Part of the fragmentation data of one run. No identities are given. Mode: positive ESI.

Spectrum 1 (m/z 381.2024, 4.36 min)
209.129 113
257.118 76
271.133 82
299.128 96
317.139 126
335.152 84
345.100 131
363.112 95
363.153 98
381.202 999

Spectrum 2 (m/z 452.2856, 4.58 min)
236.149 400
256.015 715
258.012 688
356.206 173
370.222 208
371.150 127
388.233 999
399.143 136
417.159 175
435.173 147

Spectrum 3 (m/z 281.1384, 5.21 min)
109.101 349
111.080 646
113.023 351
127.112 330
203.106 355
217.122 412
221.117 636
235.132 324
245.117 504
263.128 999

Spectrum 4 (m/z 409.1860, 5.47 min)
327.160 427
345.131 465
345.174 395
363.144 422
373.166 553
377.171 603
391.128 424
391.179 639
392.178 353
409.181 999

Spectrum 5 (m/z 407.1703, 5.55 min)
109.065 500
241.121 451
255.138 480
283.133 487
297.148 527
325.144 528
343.155 777
361.166 580
371.149 640
389.156 999

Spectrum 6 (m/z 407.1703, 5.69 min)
109.065 378
297.149 365
301.144 385
325.143 414
343.154 610
361.165 464
371.146 466
389.160 875
389.200 369
407.167 999

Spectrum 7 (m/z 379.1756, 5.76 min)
109.065 193
283.133 207
297.149 223
301.144 194
315.159 322
333.133 192
333.171 206
343.154 389
361.164 508
379.172 999

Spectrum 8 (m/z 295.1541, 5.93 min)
95.049 302
109.065 282
165.127 591
189.127 308
217.122 448
231.138 372
249.148 356
259.133 361
277.144 567
295.151 999

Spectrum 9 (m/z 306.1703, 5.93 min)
97.101 45
136.039 58
138.055 63
154.050 147
182.081 999
260.166 63
274.107 52
288.127 62
288.162 172
306.172 858

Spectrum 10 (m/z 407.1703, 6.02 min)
119.086 427
161.096 466
283.133 492
343.154 628
361.165 556
363.112 565
371.145 506
389.159 929
389.198 479
407.166 999

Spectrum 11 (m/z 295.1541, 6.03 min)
107.085 281
109.065 261
149.096 336
175.112 269
217.122 330
231.138 375
235.132 294
259.133 351
277.143 501
295.152 999

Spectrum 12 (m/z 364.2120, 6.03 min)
107.085 231
125.060 999
127.039 283
135.080 227
163.112 361
173.096 217
180.138 401
185.081 254
203.143 227
364.214 513

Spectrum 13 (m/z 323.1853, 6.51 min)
95.085 683
99.044 854
107.086 707
109.065 820
109.101 711
151.075 790
287.164 691
291.076 935
305.138 704
305.175 999

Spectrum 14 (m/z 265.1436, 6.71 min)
107.086 650
145.101 755
149.096 644
159.117 648
163.112 858
187.112 630
205.086 603
205.122 609
247.133 999
247.169 805

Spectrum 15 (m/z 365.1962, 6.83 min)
107.085 269
109.065 297
133.101 287
161.096 269
203.107 282
219.138 293
329.175 316
347.148 454
347.186 492
365.193 999

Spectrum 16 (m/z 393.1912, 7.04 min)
109.101 342
137.096 458
165.091 338
179.107 728
189.127 320
249.148 295
347.186 328
357.166 296
375.180 999
393.186 803

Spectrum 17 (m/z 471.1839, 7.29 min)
107.086 316
119.085 227
121.101 210
123.080 227
133.101 280
135.080 206
281.098 256
299.111 216
378.264 215
471.180 999

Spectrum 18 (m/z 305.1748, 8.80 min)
81.070 196
93.070 187
95.085 218
107.086 239
109.065 181
109.101 279
119.085 193
145.101 198
287.164 369
305.172 999

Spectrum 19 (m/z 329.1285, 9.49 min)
81.070 121
93.070 119
95.085 146
107.085 124
109.101 129
119.086 125
121.101 116
311.164 200
311.202 127
329.129 999

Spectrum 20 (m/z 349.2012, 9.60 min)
81.070 515
95.086 540
107.085 517
109.101 597
123.117 438
133.101 405
145.101 414
151.112 766
331.189 570
349.198 999

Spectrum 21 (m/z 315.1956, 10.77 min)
95.086 225
107.086 259
109.101 225
121.101 292
127.039 268
135.080 356
145.101 225
163.075 262
283.169 307
315.198 999

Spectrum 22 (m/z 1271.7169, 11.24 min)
515.241 77
531.238 178
559.234 79
591.258 204
609.270 999
910.897 36
967.213 41
1110.632 35

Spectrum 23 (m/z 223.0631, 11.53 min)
91.057 81
107.085 88
135.081 90
145.102 84
163.111 220
164.082 240
165.091 102
209.009 87
223.064 999

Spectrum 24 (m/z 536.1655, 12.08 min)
91.057 134
149.045 133
167.055 308
239.095 85
281.051 107
283.030 58
299.062 999
344.976 153
359.028 94
415.036 133

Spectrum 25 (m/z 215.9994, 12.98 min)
87.977 999
134.071 33
173.989 564
174.103 24
175.098 28

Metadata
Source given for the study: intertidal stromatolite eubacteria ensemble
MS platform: Q Exactive
Study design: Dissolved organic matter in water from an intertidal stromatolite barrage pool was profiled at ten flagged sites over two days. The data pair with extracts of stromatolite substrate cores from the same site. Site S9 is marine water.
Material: pool water (dissolved organic matter)
Site: S2
Setting: stromatolite barrage pool
Method: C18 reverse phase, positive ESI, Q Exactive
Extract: methanol (100%)
Data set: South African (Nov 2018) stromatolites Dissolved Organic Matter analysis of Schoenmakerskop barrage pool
